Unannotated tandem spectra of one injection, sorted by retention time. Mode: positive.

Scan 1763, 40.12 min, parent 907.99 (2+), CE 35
Product m/z           Relative intensity
560.25                5
571.28                4
629.30                3
647.36                7
665.28                4
673.26                6
699.49                6
742.40                11
760.38                27
761.50                5
778.36                11
889.92                3
890.63                4
1037.62               100
1038.64               27
1150.69               6
1151.79               3
1237.70               5
1324.81               13
1325.80               5

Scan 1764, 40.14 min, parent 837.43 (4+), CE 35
Product m/z           Relative intensity
741.21                75
758.56                42
759.63                43
760.69                24
766.65                36
779.07                70
779.81                23
804.55                45
805.59                35
818.21                40
819.36                76
820.28                41
823.59                71
824.44                36
825.27                24
857.08                29
891.69                26
896.16                35
933.65                24
960.54                26
966.45                43
1015.38               38
1021.23               36
1053.65               77
1066.62               79
1072.59               100
1078.96               26
1198.90               26

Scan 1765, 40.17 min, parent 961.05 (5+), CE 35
Product m/z           Relative intensity
538.81                4
653.76                5
746.80                9
902.88                5
903.50                27
911.01                6
911.80                7
920.52                4
928.79                4
929.71                4
941.91                6
942.88                7
943.73                6
1041.91               4
1074.43               4
1076.55               5
1136.90               4
1144.18               16
1148.14               13
1148.77               21
1151.09               4
1176.84               5
1199.42               5
1203.73               31
1204.34               100
1205.63               4
1237.07               8
1304.58               7

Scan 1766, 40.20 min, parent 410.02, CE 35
Product m/z           Relative intensity
156.09                6
184.06                19
185.99                32
200.05                27
210.01                4
232.00                98
263.32                7
264.04                27
264.96                39
266.01                100
297.22                3
349.96                43
350.95                5
364.99                4
366.22                6
374.12                3
380.01                3
381.16                6
382.22                6
391.13                29
392.08                32
393.03                10
409.77                4

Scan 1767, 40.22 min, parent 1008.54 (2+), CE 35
Product m/z           Relative intensity
601.71                13
714.78                12
758.50                23
780.28                17
836.87                100
845.49                24
894.15                11
932.60                51
933.60                26
942.48                13
943.32                12
951.18                47
951.91                59
971.57                35
972.58                17
976.15                8
976.91                9
977.82                11
990.55                26
991.47                36
992.25                9
1045.70               42
1046.70               19
1084.60               22
1201.87               47
1202.83               20
1314.99               20
1316.04               8

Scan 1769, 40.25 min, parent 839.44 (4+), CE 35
Product m/z           Relative intensity
379.80                19
596.72                11
605.64                11
662.02                14
758.52                100
759.59                14
764.72                12
765.40                14
770.87                95
802.19                12
802.96                11
806.83                13
808.41                69
820.74                36
821.64                42
825.66                43
826.35                73
854.51                18
860.73                29
896.55                26
956.13                11
987.76                22
998.92                21
1017.32               12
1155.55               14
1200.03               11
1212.49               11
1299.06               30

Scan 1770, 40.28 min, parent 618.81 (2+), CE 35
Product m/z           Relative intensity
480.41                14
496.15                20
502.72                13
503.66                22
505.15                61
517.77                23
538.44                16
553.33                24
555.01                18
561.51                20
566.42                27
569.39                23
572.14                12
576.81                15
579.37                33
590.50                13
596.08                37
597.24                14
600.17                65
601.04                63
602.11                14
604.81                21
609.27                21
609.94                100
658.46                14
794.48                14
909.56                14
1009.46               16

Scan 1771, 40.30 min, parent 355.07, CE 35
Product m/z           Relative intensity
267.00                100
284.87                15
336.95                6
339.17                5

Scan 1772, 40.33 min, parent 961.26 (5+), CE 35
Product m/z           Relative intensity
538.78                4
653.46                4
746.55                6
810.72                5
903.37                32
911.65                10
914.84                4
925.54                4
928.01                6
928.81                4
932.90                4
941.80                5
942.93                14
943.81                7
944.56                4
1074.52               6
1076.57               8
1079.85               4
1094.23               4
1144.07               11
1148.32               30
1154.75               5
1198.54               4
1203.59               39
1204.20               100
1205.11               5
1237.04               9
1304.17               7

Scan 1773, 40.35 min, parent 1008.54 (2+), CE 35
Product m/z           Relative intensity
601.82                17
658.28                14
758.57                32
780.25                23
836.89                100
837.82                13
845.57                26
932.62                75
933.77                22
942.68                22
951.14                64
951.75                62
952.42                14
971.67                35
972.69                29
976.30                22
977.74                25
987.00                18
990.52                32
991.41                39
1045.64               58
1046.82               24
1084.80               21
1085.83               11
1171.69               11
1201.72               66
1202.79               31
1314.96               24

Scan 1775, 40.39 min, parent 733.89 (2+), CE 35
Product m/z           Relative intensity
480.34                5
487.36                6
522.80                4
536.82                7
545.33                4
554.55                7
575.42                19
579.39                17
602.65                6
609.97                11
611.76                9
618.85                21
620.46                9
645.59                11
650.69                11
654.47                23
659.44                53
668.36                100
707.38                7
715.99                5
757.56                6
822.47                6
921.61                14
973.63                6
987.57                4
1034.66               16
1072.66               5
1149.60               9

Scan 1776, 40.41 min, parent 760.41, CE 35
Product m/z           Relative intensity
383.16                6
496.12                8
530.36                5
593.25                4
601.57                4
610.58                6
611.37                61
629.29                100
741.61                5
742.44                16

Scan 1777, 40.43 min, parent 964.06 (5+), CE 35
Product m/z           Relative intensity
746.63                4
903.44                27
911.44                5
944.47                3
945.85                5
946.63                5
1076.50               3
1094.44               4
1147.64               13
1152.09               21
1171.87               5
1172.65               3
1203.59               19
1204.32               100
1241.98               5
1270.49               4
1308.59               3

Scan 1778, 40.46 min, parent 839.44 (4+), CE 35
Product m/z           Relative intensity
379.83                9
605.63                13
653.35                11
758.51                85
759.51                24
765.24                16
770.79                100
803.11                10
808.51                74
820.76                10
821.95                41
825.40                18
826.22                79
854.56                18
860.42                25
861.12                16
896.51                21
897.51                9
959.35                10
987.70                13
998.85                16
1016.89               19
1077.57               13
1156.02               9
1255.54               14
1290.54               17
1298.88               10
1299.59               32

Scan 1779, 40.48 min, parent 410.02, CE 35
Product m/z           Relative intensity
155.94                10
183.18                3
184.04                15
186.00                24
200.08                32
231.95                84
264.02                25
265.04                46
266.06                100
349.45                7
350.10                41
350.93                4
363.35                4
364.27                4
365.27                5
366.08                9
367.11                3
368.93                5
371.99                5
379.43                4
381.18                11
382.21                5
389.05                3
391.15                29
392.05                34
393.02                14
400.62                5
409.97                3

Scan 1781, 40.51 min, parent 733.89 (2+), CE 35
Product m/z           Relative intensity
487.35                5
536.81                8
575.43                19
579.35                18
602.77                6
609.95                13
611.95                7
618.86                22
620.31                11
645.55                13
650.90                7
654.52                28
659.42                49
660.10                4
668.43                100
669.10                5
707.37                6
715.97                7
757.49                5
822.49                6
888.52                5
921.57                15
973.53                8
987.56                6
1034.68               16
1072.68               5
1102.59               5
1149.66               12

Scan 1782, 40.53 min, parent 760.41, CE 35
Product m/z           Relative intensity
383.07                5
443.29                3
496.14                7
530.32                6
546.27                4
583.34                4
601.54                3
611.32                72
629.28                100
741.85                12
742.53                14

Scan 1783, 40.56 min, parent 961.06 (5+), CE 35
Product m/z           Relative intensity
588.48                3
653.61                3
902.83                3
903.54                29
911.21                4
912.10                4
924.31                4
925.16                4
928.93                4
942.24                3
943.11                9
944.09                5
1079.14               4
1094.68               3
1143.81               4
1144.48               10
1148.58               24
1151.20               5
1167.94               3
1173.06               4
1175.48               3
1203.59               5
1204.22               100
1237.28               5
1266.54               3
1304.03               6

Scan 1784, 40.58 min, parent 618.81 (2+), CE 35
Product m/z           Relative intensity
490.81                19
494.53                11
503.95                42
505.20                43
511.86                14
517.89                17
539.16                11
552.39                13
553.35                25
554.68                13
558.64                11
561.44                11
562.30                16
566.53                18
575.07                11
579.23                43
581.96                28
589.54                12
595.88                22
597.91                25
600.05                80
601.15                81
605.06                27
609.13                29
609.82                100
658.46                22
921.55                11
1034.56               13

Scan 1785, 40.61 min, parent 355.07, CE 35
Product m/z           Relative intensity
266.97                100
284.97                15
337.04                6
339.12                5

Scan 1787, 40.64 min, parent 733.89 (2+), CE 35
Product m/z           Relative intensity
480.33                6
487.26                4
536.71                8
554.58                6
575.49                20
579.34                18
609.96                13
611.19                4
611.97                6
618.86                19
620.36                13
645.62                14
650.70                17
654.46                25
659.50                54
668.38                100
707.38                6
716.13                6
757.51                6
822.50                6
888.64                4
921.58                14
973.45                8
987.58                6
1034.70               16
1072.69               4
1102.72               5
1149.66               10

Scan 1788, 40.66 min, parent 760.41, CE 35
Product m/z           Relative intensity
383.29                3
443.35                3
496.20                5
530.39                6
546.34                4
583.28                4
601.23                4
611.30                65
629.26                100
724.51                4
741.66                11
742.44                19
743.35                4

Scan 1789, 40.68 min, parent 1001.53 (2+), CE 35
Product m/z           Relative intensity
685.05                8
702.28                14
758.48                27
773.10                13
829.56                73
830.27                24
844.91                10
845.56                27
887.06                10
932.55                61
933.60                14
935.85                9
943.07                10
944.35                100
970.36                11
982.72                33
983.56                22
984.38                22
985.46                23
1045.71               74
1046.72               20
1070.31               12
1071.01               11
1157.82               17
1187.80               64
1188.74               9
1300.83               29
1413.95               12

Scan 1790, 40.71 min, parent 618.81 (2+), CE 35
Product m/z           Relative intensity
496.04                29
502.60                17
503.87                36
505.18                100
511.67                15
518.01                26
524.92                14
533.19                16
552.45                15
555.03                19
557.61                25
558.80                23
560.43                14
566.39                35
573.13                18
574.18                20
579.33                33
599.77                38
600.77                60
601.41                27
604.97                17
609.94                92
658.38                15
757.36                18
794.90                14
872.68                14
909.50                14
921.71                31

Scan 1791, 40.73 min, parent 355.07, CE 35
Product m/z           Relative intensity
267.00                100
284.92                17
337.08                6
339.08                4

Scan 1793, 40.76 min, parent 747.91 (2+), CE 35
Product m/z           Relative intensity
487.29                3
536.80                6
554.54                4
575.39                8
579.35                10
593.36                4
609.82                8
611.05                5
611.90                3
618.95                12
645.53                8
650.68                12
654.45                21
659.43                53
668.41                100
669.12                3
724.94                8
757.43                3
822.49                4
921.62                8
973.59                5
1034.59               9
1072.65               4
1149.82               5

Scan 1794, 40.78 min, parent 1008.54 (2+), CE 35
Product m/z           Relative intensity
601.49                9
658.13                7
714.64                9
758.55                23
780.05                16
828.07                7
836.55                66
837.24                15
845.66                26
894.10                12
932.62                58
933.65                9
942.32                17
943.35                8
951.35                100
971.69                56
972.68                8
989.87                13
990.63                17
991.35                17
1045.69               50
1046.68               13
1084.68               27
1171.63               11
1201.83               57
1202.88               12
1240.64               8
1314.91               17

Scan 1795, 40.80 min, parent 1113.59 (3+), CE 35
Product m/z           Relative intensity
758.53                14
836.87                18
845.57                11
932.61                22
933.72                7
938.13                7
938.73                11
951.32                27
953.32                11
959.31                17
998.96                25
1004.79               9
1008.72               7
1038.73               22
1045.67               22
1095.98               11
1147.57               7
1192.63               9
1201.62               100
1202.77               11
1204.60               13
1258.69               15
1259.47               11
1389.69               11
1429.70               29
1437.83               55
1438.61               75
1672.14               7

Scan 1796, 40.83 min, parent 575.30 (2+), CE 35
Product m/z           Relative intensity
397.31                15
411.91                15
461.25                52
461.97                45
468.41                24
469.46                27
480.38                25
504.86                26
509.95                14
516.92                22
518.01                24
519.00                82
525.92                37
530.78                17
531.72                13
539.00                23
552.92                81
555.01                18
557.01                100
557.93                24
561.51                86
565.51                20
566.32                32
567.02                26
694.42                12
785.66                14
822.53                30
937.70                25

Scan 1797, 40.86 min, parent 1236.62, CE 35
Product m/z           Relative intensity
480.37                5
579.30                18
794.56                8
804.58                5
872.31                5
909.51                8
921.57                9
991.59                7
1004.57               6
1008.61               15
1009.68               23
1034.59               13
1103.63               8
1108.60               8
1121.62               15
1131.64               30
1137.68               9
1149.77               5
1164.93               4
1182.76               6
1190.16               4
1199.97               6
1200.70               9
1201.79               7
1208.77               14
1210.26               6
1218.05               42
1218.77               100

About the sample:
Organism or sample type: Homo sapiens
Mass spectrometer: Thermo LTQ XL
Treatment: exercise on treadmill
Material: sweat
Fraction: gel slice P
Method: gel loaded with 2ug_Protein
This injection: chromatography: Reversed phase; Easy-Spray PepMap 50µm x 150µm, 100Å, 2µm
Dataset: The in-gel proteomic characterization of exercise-induced sweat - (part III)
